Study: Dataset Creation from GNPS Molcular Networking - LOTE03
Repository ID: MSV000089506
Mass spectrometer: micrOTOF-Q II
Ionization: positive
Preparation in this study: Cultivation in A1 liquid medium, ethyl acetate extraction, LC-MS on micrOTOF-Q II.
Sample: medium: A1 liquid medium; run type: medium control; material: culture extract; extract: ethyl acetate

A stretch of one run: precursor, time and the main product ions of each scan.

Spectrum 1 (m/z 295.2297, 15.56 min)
    (91.050, 0.15)
    (93.078, 0.12)
    (95.064, 0.10)
    (96.049, 0.07)
    (103.068, 0.08)
    (105.065, 0.26)
    (106.091, 0.11)
    (107.083, 0.28)
    (109.113, 0.11)
    (110.072, 0.15)
    (111.115, 0.09)
    (117.064, 0.10)
    (119.092, 0.09)
    (121.098, 0.09)
    (123.094, 0.08)
    (125.100, 0.14)
    (129.074, 0.08)
    (135.088, 0.10)
    (136.949, 0.06)
    (149.104, 0.12)
    (249.284, 0.09)
    (259.211, 0.18)
    (260.122, 0.06)
    (263.169, 0.07)
    (269.224, 0.09)
    (276.248, 0.06)
    (277.213, 1.00)
    (278.222, 0.15)
    (279.221, 0.05)
    (283.129, 0.07)
    (289.080, 0.07)
    (293.104, 0.10)
    (293.215, 0.12)
    (295.230, 0.57)

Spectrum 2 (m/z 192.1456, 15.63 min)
    (91.051, 0.37)
    (92.053, 0.05)
    (100.074, 0.07)
    (119.049, 1.00)
    (120.054, 0.12)

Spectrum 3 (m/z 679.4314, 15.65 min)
    (282.067, 0.03)
    (291.102, 0.04)
    (293.218, 0.03)
    (296.242, 0.03)
    (309.181, 0.04)
    (311.224, 0.04)
    (317.134, 0.03)
    (337.209, 0.03)
    (338.075, 0.03)
    (346.197, 0.06)
    (347.188, 0.07)
    (349.199, 0.26)
    (350.205, 0.07)
    (351.214, 0.63)
    (351.340, 0.04)
    (352.239, 0.07)
    (353.233, 1.00)
    (353.369, 0.06)
    (354.244, 0.13)
    (361.191, 0.03)
    (367.187, 0.05)
    (369.228, 0.06)
    (370.188, 0.05)
    (371.231, 0.06)
    (380.169, 0.03)
    (387.217, 0.05)
    (398.246, 0.04)
    (407.245, 0.04)
    (415.269, 0.03)
    (428.270, 0.03)
    (441.304, 0.03)
    (645.229, 0.04)
    (661.430, 0.03)
    (663.448, 0.06)
    (664.445, 0.05)
    (677.316, 0.06)

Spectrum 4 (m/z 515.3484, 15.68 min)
    (105.067, 0.13)
    (111.067, 0.05)
    (117.064, 0.04)
    (119.040, 0.06)
    (284.113, 0.05)
    (289.156, 0.06)
    (291.145, 0.05)
    (293.191, 0.04)
    (311.229, 0.05)
    (313.095, 0.04)
    (315.176, 0.11)
    (316.183, 0.09)
    (328.159, 0.05)
    (339.265, 0.05)
    (342.161, 0.04)
    (347.241, 0.04)
    (356.271, 0.04)
    (357.139, 0.06)
    (361.144, 0.04)
    (385.345, 0.04)
    (399.223, 0.05)
    (405.317, 0.04)
    (414.219, 0.05)
    (431.255, 0.05)
    (432.200, 0.05)
    (443.296, 0.10)
    (460.280, 0.06)
    (462.255, 0.08)
    (463.288, 0.04)
    (464.283, 1.00)
    (465.282, 0.15)
    (479.300, 0.04)
    (482.303, 0.05)
    (497.295, 0.11)
    (503.301, 0.06)
    (513.301, 0.25)

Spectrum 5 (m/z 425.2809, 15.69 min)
    (105.068, 0.07)
    (119.080, 0.03)
    (131.096, 0.03)
    (317.230, 0.06)
    (335.239, 0.06)
    (353.251, 0.88)
    (354.252, 0.20)
    (355.275, 0.03)
    (371.260, 1.00)
    (372.266, 0.12)
    (373.259, 0.04)
    (378.310, 0.04)
    (389.269, 0.05)
    (423.261, 0.04)

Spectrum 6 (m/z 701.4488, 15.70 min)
    (105.064, 0.21)
    (263.133, 0.27)
    (277.204, 0.47)
    (282.127, 0.21)
    (283.095, 0.22)
    (307.167, 0.27)
    (309.193, 0.37)
    (312.116, 0.26)
    (315.113, 0.22)
    (316.169, 0.28)
    (335.225, 0.28)
    (349.189, 0.30)
    (351.221, 0.39)
    (353.240, 1.00)
    (354.233, 0.30)
    (355.204, 0.23)
    (361.173, 0.42)
    (365.232, 0.35)
    (366.191, 0.21)
    (369.194, 0.29)
    (370.157, 0.21)
    (371.259, 0.85)
    (374.201, 0.32)
    (376.261, 0.24)
    (377.203, 0.25)
    (384.270, 0.25)
    (387.186, 0.26)
    (393.212, 0.42)
    (394.219, 0.27)
    (440.291, 0.21)
    (447.266, 0.37)
    (512.260, 0.22)
    (592.334, 0.21)
    (683.367, 0.21)
    (684.385, 0.32)
    (699.388, 0.39)

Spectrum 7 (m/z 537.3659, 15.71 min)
    (120.085, 0.27)
    (123.116, 0.35)
    (267.122, 0.26)
    (279.114, 0.48)
    (280.153, 0.38)
    (281.201, 0.26)
    (289.209, 0.31)
    (295.228, 0.32)
    (301.144, 0.41)
    (310.194, 0.41)
    (331.175, 0.33)
    (348.208, 0.30)
    (350.160, 0.35)
    (353.210, 0.46)
    (357.275, 0.34)
    (359.272, 0.33)
    (372.219, 0.35)
    (374.679, 0.30)
    (375.216, 0.28)
    (377.204, 0.29)
    (379.158, 0.26)
    (391.171, 0.26)
    (396.161, 0.28)
    (397.243, 0.40)
    (421.167, 0.27)
    (438.289, 0.29)
    (459.242, 0.27)
    (462.244, 0.27)
    (491.170, 0.29)
    (499.320, 0.30)
    (503.312, 0.28)
    (505.246, 0.36)
    (507.552, 0.31)
    (517.308, 0.26)
    (520.228, 0.36)
    (535.284, 1.00)

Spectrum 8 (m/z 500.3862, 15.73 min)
    (109.069, 0.38)
    (117.089, 0.28)
    (118.060, 0.30)
    (283.176, 0.30)
    (287.115, 0.29)
    (291.241, 0.33)
    (298.119, 0.30)
    (300.117, 0.38)
    (318.174, 0.36)
    (325.141, 0.28)
    (343.106, 0.29)
    (344.137, 0.26)
    (347.232, 0.50)
    (349.257, 0.31)
    (352.178, 0.30)
    (353.096, 0.28)
    (367.280, 0.26)
    (371.142, 0.24)
    (371.250, 0.40)
    (385.264, 0.38)
    (386.187, 0.34)
    (398.198, 0.25)
    (414.130, 0.27)
    (417.252, 0.27)
    (418.176, 0.29)
    (425.298, 0.26)
    (427.172, 0.30)
    (445.191, 0.45)
    (457.201, 0.51)
    (461.124, 0.27)
    (464.278, 1.00)
    (465.291, 0.25)
    (480.267, 0.57)
    (483.349, 0.97)
    (484.313, 0.26)
    (498.301, 0.65)

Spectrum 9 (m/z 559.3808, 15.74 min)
    (119.080, 0.32)
    (269.113, 0.23)
    (275.169, 0.22)
    (285.145, 0.26)
    (293.205, 0.26)
    (310.167, 0.26)
    (311.151, 0.23)
    (317.204, 0.38)
    (324.821, 0.29)
    (327.185, 0.29)
    (331.168, 0.31)
    (333.205, 0.53)
    (335.228, 0.25)
    (347.214, 0.22)
    (353.219, 0.27)
    (355.077, 0.25)
    (368.126, 0.19)
    (372.204, 0.31)
    (378.227, 0.32)
    (380.329, 0.31)
    (397.219, 0.21)
    (425.270, 0.20)
    (426.229, 0.21)
    (439.221, 0.23)
    (468.240, 0.31)
    (469.254, 0.26)
    (481.210, 0.35)
    (483.217, 0.21)
    (502.192, 0.25)
    (505.279, 0.36)
    (526.232, 0.22)
    (527.244, 0.24)
    (529.276, 0.25)
    (539.199, 0.21)
    (544.338, 0.29)
    (557.303, 1.00)

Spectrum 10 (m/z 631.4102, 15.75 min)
    (109.096, 0.09)
    (275.085, 0.09)
    (288.112, 0.10)
    (303.149, 0.10)
    (307.204, 0.11)
    (311.178, 0.12)
    (313.198, 0.09)
    (317.093, 0.08)
    (318.179, 0.08)
    (353.248, 0.29)
    (367.168, 0.08)
    (370.238, 0.09)
    (371.258, 0.15)
    (375.192, 0.09)
    (386.235, 0.09)
    (389.154, 0.09)
    (403.210, 0.09)
    (407.196, 0.09)
    (422.134, 0.11)
    (423.133, 0.09)
    (423.303, 0.10)
    (425.244, 0.09)
    (441.200, 0.08)
    (458.730, 0.09)
    (460.203, 0.08)
    (475.397, 0.09)
    (483.212, 0.10)
    (541.281, 0.09)
    (597.253, 0.13)
    (598.351, 0.10)
    (613.407, 0.34)
    (614.389, 0.21)
    (615.436, 0.12)
    (628.313, 0.14)
    (629.388, 0.43)
    (631.404, 1.00)

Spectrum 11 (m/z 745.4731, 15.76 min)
    (284.118, 0.13)
    (318.145, 0.11)
    (335.218, 0.25)
    (337.201, 0.12)
    (351.210, 0.17)
    (353.233, 1.00)
    (354.247, 0.19)
    (355.230, 0.20)
    (357.196, 0.11)
    (365.218, 0.16)
    (369.206, 0.22)
    (377.213, 0.14)
    (381.147, 0.12)
    (393.136, 0.12)
    (399.231, 0.13)
    (401.243, 0.17)
    (407.309, 0.13)
    (412.167, 0.11)
    (413.209, 0.16)
    (414.193, 0.11)
    (415.165, 0.57)
    (416.175, 0.31)
    (417.180, 0.13)
    (419.164, 0.11)
    (419.246, 0.12)
    (424.301, 0.17)
    (445.219, 0.14)
    (459.258, 0.14)
    (463.234, 0.11)
    (518.320, 0.12)
    (536.238, 0.13)
    (541.342, 0.15)
    (672.263, 0.11)
    (725.269, 0.11)
    (742.363, 0.17)
    (743.404, 0.29)

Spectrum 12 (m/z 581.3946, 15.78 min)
    (109.032, 0.09)
    (135.070, 0.06)
    (267.101, 0.07)
    (275.103, 0.07)
    (293.128, 0.09)
    (295.099, 0.07)
    (303.091, 0.06)
    (308.150, 0.07)
    (331.202, 0.07)
    (335.219, 0.07)
    (351.207, 0.06)
    (353.231, 1.00)
    (354.247, 0.20)
    (361.232, 0.06)
    (366.202, 0.12)
    (380.206, 0.06)
    (383.293, 0.06)
    (384.316, 0.06)
    (385.211, 0.14)
    (387.205, 0.06)
    (394.334, 0.10)
    (407.141, 0.08)
    (408.196, 0.07)
    (471.266, 0.08)
    (517.164, 0.07)
    (529.356, 0.06)
    (540.321, 0.07)
    (546.180, 0.07)
    (548.138, 0.08)
    (548.313, 0.07)
    (549.298, 0.08)
    (550.227, 0.09)
    (565.253, 0.07)
    (566.284, 0.12)
    (575.301, 0.06)
    (579.323, 0.18)

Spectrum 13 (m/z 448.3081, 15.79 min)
    (105.072, 0.07)
    (129.071, 0.05)
    (145.100, 0.10)
    (259.157, 0.06)
    (287.218, 0.04)
    (289.171, 0.04)
    (295.208, 0.04)
    (297.238, 0.04)
    (309.260, 0.85)
    (310.259, 0.17)
    (315.183, 0.04)
    (322.262, 0.03)
    (323.230, 0.03)
    (327.271, 0.04)
    (337.252, 0.38)
    (338.249, 0.04)
    (341.241, 0.04)
    (355.264, 1.00)
    (356.263, 0.19)
    (357.265, 0.07)
    (359.267, 0.04)
    (373.273, 0.31)
    (374.290, 0.07)
    (395.262, 0.04)
    (396.297, 0.04)
    (397.289, 0.04)
    (401.203, 0.05)
    (412.290, 0.17)
    (413.302, 0.07)
    (415.318, 0.04)
    (428.290, 0.05)
    (430.299, 0.45)
    (431.314, 0.19)
    (432.293, 0.05)
    (446.272, 0.09)
    (448.310, 0.89)

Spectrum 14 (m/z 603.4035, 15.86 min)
    (117.077, 0.26)
    (137.048, 0.29)
    (174.133, 0.30)
    (266.186, 0.30)
    (281.197, 0.27)
    (303.162, 0.57)
    (309.186, 0.34)
    (320.145, 0.33)
    (323.217, 0.54)
    (330.149, 0.30)
    (336.229, 0.34)
    (353.242, 0.55)
    (355.237, 0.30)
    (361.239, 0.34)
    (368.242, 0.30)
    (371.250, 0.65)
    (372.205, 0.39)
    (385.228, 0.35)
    (386.254, 0.32)
    (391.098, 0.27)
    (399.223, 0.30)
    (400.065, 0.28)
    (403.089, 0.28)
    (414.216, 0.33)
    (421.163, 0.31)
    (423.327, 0.28)
    (439.167, 0.32)
    (441.269, 0.39)
    (472.273, 0.34)
    (523.297, 0.32)
    (533.311, 0.28)
    (547.388, 0.43)
    (549.296, 0.32)
    (587.228, 0.39)
    (600.413, 0.35)
    (601.383, 1.00)

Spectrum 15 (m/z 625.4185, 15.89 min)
    (117.084, 0.34)
    (123.107, 0.46)
    (265.125, 0.38)
    (265.217, 0.38)
    (280.117, 0.58)
    (281.171, 0.49)
    (289.282, 0.48)
    (296.242, 0.42)
    (301.155, 0.42)
    (302.966, 0.75)
    (309.183, 0.44)
    (327.231, 0.33)
    (332.245, 0.34)
    (336.147, 0.34)
    (349.204, 0.48)
    (353.224, 1.00)
    (357.133, 0.39)
    (358.142, 0.35)
    (359.044, 0.46)
    (371.251, 0.58)
    (396.963, 0.34)
    (398.217, 0.56)
    (398.954, 0.41)
    (401.165, 0.44)
    (415.148, 0.34)
    (449.298, 0.59)
    (470.224, 0.48)
    (485.296, 0.42)
    (564.233, 0.41)
    (577.255, 0.36)
    (604.080, 0.37)
    (607.902, 0.50)
    (608.309, 0.51)
    (609.258, 0.37)
    (622.380, 0.44)
    (623.288, 0.87)

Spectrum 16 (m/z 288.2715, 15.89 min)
    (88.069, 0.31)
    (91.050, 0.33)
    (94.022, 0.15)
    (95.074, 0.19)
    (96.038, 0.12)
    (98.058, 0.11)
    (99.042, 0.14)
    (101.998, 0.13)
    (102.044, 0.10)
    (105.074, 0.11)
    (106.087, 1.00)
    (107.039, 0.10)
    (109.097, 0.14)
    (110.089, 0.10)
    (112.059, 0.14)
    (117.047, 0.09)
    (120.070, 0.11)
    (121.032, 0.10)
    (123.055, 0.16)
    (130.082, 0.13)
    (132.077, 0.11)
    (144.032, 0.15)
    (188.109, 0.10)
    (230.294, 0.10)
    (230.924, 0.09)
    (252.159, 0.08)
    (268.249, 0.10)
    (271.142, 0.08)
    (273.173, 0.08)
    (275.201, 0.08)
    (286.270, 0.11)

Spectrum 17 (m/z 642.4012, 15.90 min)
    (110.073, 0.07)
    (136.065, 0.14)
    (265.203, 0.08)
    (275.195, 0.07)
    (280.165, 0.21)
    (288.257, 0.18)
    (295.232, 0.07)
    (315.142, 0.07)
    (321.264, 0.11)
    (324.153, 0.08)
    (329.167, 0.08)
    (333.207, 0.09)
    (336.229, 0.07)
    (339.256, 0.07)
    (353.230, 0.18)
    (354.236, 0.12)
    (369.235, 0.07)
    (373.241, 0.06)
    (377.234, 0.07)
    (389.275, 0.07)
    (397.225, 0.07)
    (429.268, 0.12)
    (471.306, 0.06)
    (489.325, 0.18)
    (491.258, 0.08)
    (507.345, 0.12)
    (519.298, 0.06)
    (591.289, 0.08)
    (606.233, 0.07)
    (623.291, 0.07)
    (624.380, 0.11)
    (625.380, 0.07)
    (639.369, 0.09)
    (639.558, 0.08)
    (640.406, 0.10)
    (642.398, 1.00)

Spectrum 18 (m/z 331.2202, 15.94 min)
    (91.057, 0.03)
    (95.086, 0.06)
    (97.061, 0.10)
    (105.059, 0.04)
    (106.064, 0.03)
    (111.139, 0.04)
    (119.064, 0.04)
    (123.067, 0.04)
    (259.135, 0.05)
    (264.130, 0.04)
    (269.070, 0.04)
    (275.194, 0.05)
    (276.108, 0.06)
    (277.217, 0.74)
    (278.228, 0.14)
    (279.222, 0.04)
    (284.110, 0.04)
    (285.126, 0.05)
    (293.211, 0.05)
    (294.213, 0.04)
    (295.060, 0.04)
    (295.237, 0.11)
    (298.191, 0.04)
    (299.078, 0.04)
    (299.160, 0.07)
    (300.188, 0.05)
    (301.174, 0.26)
    (305.097, 0.06)
    (312.066, 0.04)
    (313.171, 0.05)
    (314.184, 0.05)
    (315.180, 0.12)
    (316.075, 0.05)
    (316.203, 0.08)
    (329.194, 0.05)
    (331.218, 1.00)

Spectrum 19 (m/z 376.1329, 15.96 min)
    (140.047, 0.02)
    (277.215, 0.02)
    (295.236, 0.03)
    (312.108, 0.03)
    (313.234, 0.03)
    (330.128, 1.00)
    (331.126, 0.24)
    (376.133, 0.68)

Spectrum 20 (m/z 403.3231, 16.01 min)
    (91.052, 0.07)
    (95.080, 0.05)
    (105.069, 0.20)
    (119.087, 0.06)
    (120.089, 0.04)
    (121.097, 0.04)
    (131.029, 0.04)
    (143.083, 0.05)
    (265.171, 0.05)
    (271.200, 0.08)
    (273.189, 0.06)
    (275.182, 0.04)
    (277.218, 0.07)
    (283.227, 0.05)
    (298.689, 0.04)
    (307.198, 0.06)
    (313.239, 0.04)
    (341.186, 0.04)
    (343.244, 0.06)
    (347.248, 0.13)
    (349.295, 0.07)
    (350.309, 0.05)
    (353.197, 0.04)
    (354.204, 0.09)
    (355.215, 0.17)
    (355.344, 0.05)
    (357.194, 0.07)
    (359.268, 0.05)
    (367.296, 0.06)
    (369.234, 0.26)
    (370.246, 0.09)
    (383.348, 0.07)
    (385.294, 1.00)
    (386.271, 0.31)
    (387.254, 0.09)
    (401.249, 0.18)

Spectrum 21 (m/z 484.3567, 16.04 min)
    (254.104, 0.16)
    (262.134, 0.15)
    (275.126, 0.18)
    (276.226, 0.20)
    (279.096, 0.16)
    (281.185, 0.16)
    (293.196, 0.23)
    (294.200, 0.17)
    (302.149, 0.22)
    (310.142, 0.14)
    (311.198, 0.20)
    (353.270, 0.23)
    (365.223, 0.14)
    (369.197, 0.73)
    (370.199, 0.24)
    (371.250, 0.30)
    (372.247, 0.15)
    (378.206, 0.15)
    (387.212, 0.24)
    (398.336, 0.20)
    (400.284, 0.21)
    (401.680, 0.16)
    (408.158, 0.25)
    (412.295, 0.20)
    (413.319, 0.38)
    (414.204, 0.15)
    (415.267, 0.21)
    (420.196, 0.19)
    (421.264, 0.15)
    (426.263, 0.21)
    (431.338, 0.22)
    (441.159, 0.15)
    (450.316, 0.16)
    (464.248, 0.30)
    (467.290, 0.30)
    (482.283, 1.00)

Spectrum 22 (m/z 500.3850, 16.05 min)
    (97.064, 0.04)
    (107.088, 0.07)
    (111.039, 0.04)
    (115.073, 0.04)
    (117.090, 0.20)
    (119.037, 0.05)
    (136.063, 0.17)
    (175.131, 0.04)
    (275.148, 0.04)
    (291.083, 0.04)
    (291.229, 0.07)
    (309.213, 0.08)
    (311.121, 0.04)
    (314.041, 0.08)
    (321.182, 0.05)
    (322.109, 0.04)
    (333.158, 0.10)
    (355.141, 0.17)
    (357.210, 0.07)
    (367.250, 0.06)
    (368.219, 0.04)
    (369.203, 0.04)
    (374.117, 0.05)
    (377.129, 0.04)
    (425.170, 0.04)
    (427.283, 0.04)
    (428.166, 0.04)
    (443.206, 0.04)
    (446.161, 0.06)
    (450.322, 0.04)
    (453.169, 0.06)
    (483.347, 0.21)
    (484.251, 0.05)
    (484.366, 0.08)
    (485.338, 0.06)
    (498.310, 1.00)

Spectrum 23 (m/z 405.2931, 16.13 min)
    (91.049, 0.06)
    (96.041, 0.05)
    (105.072, 0.07)
    (106.065, 0.05)
    (107.085, 0.04)
    (115.049, 0.03)
    (117.057, 0.05)
    (118.067, 0.16)
    (119.060, 0.04)
    (131.067, 0.06)
    (132.083, 0.20)
    (133.094, 0.04)
    (145.090, 0.04)
    (159.118, 0.04)
    (174.130, 0.22)
    (277.206, 0.08)
    (287.140, 0.04)
    (295.234, 0.05)
    (315.183, 0.04)
    (317.207, 0.19)
    (318.196, 0.08)
    (319.198, 0.05)
    (331.212, 0.09)
    (332.226, 0.08)
    (333.231, 0.04)
    (341.257, 0.04)
    (347.253, 1.00)
    (348.256, 0.25)
    (349.272, 0.06)
    (355.203, 0.06)
    (367.303, 0.06)
    (369.296, 0.05)
    (385.289, 0.28)
    (386.287, 0.12)
    (403.234, 0.10)
    (405.290, 0.34)

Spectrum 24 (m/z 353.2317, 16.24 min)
    (105.088, 0.01)
    (106.069, 0.01)
    (112.029, 0.01)
    (119.073, 0.01)
    (123.076, 0.01)
    (131.051, 0.01)
    (132.076, 0.01)
    (134.089, 0.01)
    (263.128, 0.01)
    (269.100, 0.01)
    (273.225, 0.01)
    (288.097, 0.01)
    (289.149, 0.01)
    (295.146, 0.01)
    (297.082, 0.01)
    (303.120, 0.01)
    (311.125, 0.01)
    (315.131, 0.01)
    (317.168, 0.01)
    (318.215, 0.01)
    (319.152, 0.01)
    (323.214, 0.01)
    (334.196, 0.01)
    (334.287, 0.01)
    (335.223, 0.10)
    (336.211, 0.04)
    (337.142, 0.01)
    (337.256, 0.01)
    (339.164, 0.01)
    (342.199, 0.01)
    (351.213, 0.04)
    (351.697, 0.01)
    (353.234, 1.00)

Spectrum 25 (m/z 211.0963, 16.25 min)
    (113.042, 0.04)
    (114.042, 0.03)
    (115.055, 1.00)
    (116.059, 0.15)
    (117.057, 0.02)
    (139.055, 0.04)
    (140.053, 0.18)
    (141.060, 0.05)
    (142.066, 0.04)
    (168.071, 0.04)
    (169.083, 0.08)

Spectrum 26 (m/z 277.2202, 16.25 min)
    (91.048, 0.19)
    (95.052, 0.07)
    (101.062, 0.09)
    (102.057, 0.09)
    (103.080, 0.04)
    (105.082, 0.10)
    (107.077, 0.17)
    (109.061, 0.09)
    (109.117, 0.17)
    (115.088, 0.09)
    (117.068, 0.27)
    (126.047, 0.09)
    (129.078, 0.08)
    (130.074, 0.09)
    (131.092, 0.10)
    (133.084, 0.09)
    (135.118, 0.08)
    (145.100, 0.09)
    (147.106, 0.09)
    (175.153, 0.11)
    (264.117, 0.07)
    (275.198, 0.08)
    (275.693, 0.09)
    (277.217, 1.00)

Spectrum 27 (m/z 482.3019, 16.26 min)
    (105.067, 0.27)
    (133.151, 0.09)
    (274.118, 0.09)
    (290.126, 0.09)
    (291.196, 0.09)
    (306.179, 0.10)
    (317.173, 0.13)
    (320.328, 0.09)
    (339.264, 0.33)
    (351.204, 0.10)
    (353.193, 0.14)
    (363.165, 0.09)
    (364.177, 0.12)
    (365.113, 0.10)
    (366.221, 0.10)
    (369.194, 0.24)
    (382.304, 0.17)
    (382.463, 0.10)
    (383.308, 0.11)
    (392.195, 0.10)
    (393.275, 0.10)
    (398.354, 0.16)
    (402.245, 0.14)
    (405.186, 0.09)
    (413.308, 0.13)
    (428.323, 0.12)
    (429.321, 0.12)
    (431.320, 0.11)
    (446.321, 0.41)
    (447.318, 0.15)
    (449.293, 0.12)
    (463.214, 0.14)
    (464.293, 1.00)
    (465.294, 0.28)
    (466.247, 0.10)
    (480.287, 0.21)

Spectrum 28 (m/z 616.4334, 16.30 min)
    (114.082, 0.28)
    (272.207, 0.20)
    (286.089, 0.64)
    (288.302, 0.18)
    (293.207, 0.21)
    (295.215, 0.24)
    (303.146, 0.23)
    (313.234, 0.24)
    (314.236, 0.25)
    (321.178, 0.19)
    (326.127, 0.18)
    (327.184, 0.65)
    (328.205, 0.19)
    (335.213, 0.53)
    (351.180, 0.24)
    (353.232, 1.00)
    (367.224, 0.31)
    (371.252, 0.23)
    (373.263, 0.47)
    (385.219, 0.33)
    (389.171, 0.23)
    (390.164, 0.21)
    (419.256, 0.18)
    (425.288, 0.56)
    (426.325, 0.26)
    (443.290, 0.24)
    (459.197, 0.18)
    (483.339, 0.25)
    (508.288, 0.27)
    (533.192, 0.19)
    (563.306, 0.18)
    (579.379, 0.18)
    (581.291, 0.18)
    (598.350, 0.26)
    (599.417, 0.32)
    (614.278, 0.37)

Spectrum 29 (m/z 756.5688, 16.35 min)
    (277.217, 0.09)
    (293.214, 0.02)
    (295.229, 0.24)
    (296.233, 0.06)
    (311.221, 0.04)
    (313.239, 1.00)
    (314.242, 0.23)
    (315.237, 0.03)
    (329.233, 0.04)
    (348.275, 0.02)
    (351.212, 0.03)
    (353.237, 0.06)
    (355.264, 0.03)
    (373.278, 0.06)
    (426.324, 0.06)
    (427.326, 0.02)

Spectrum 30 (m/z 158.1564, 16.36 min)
    (89.036, 0.11)
    (101.903, 0.07)
    (102.089, 1.00)
    (115.099, 0.11)
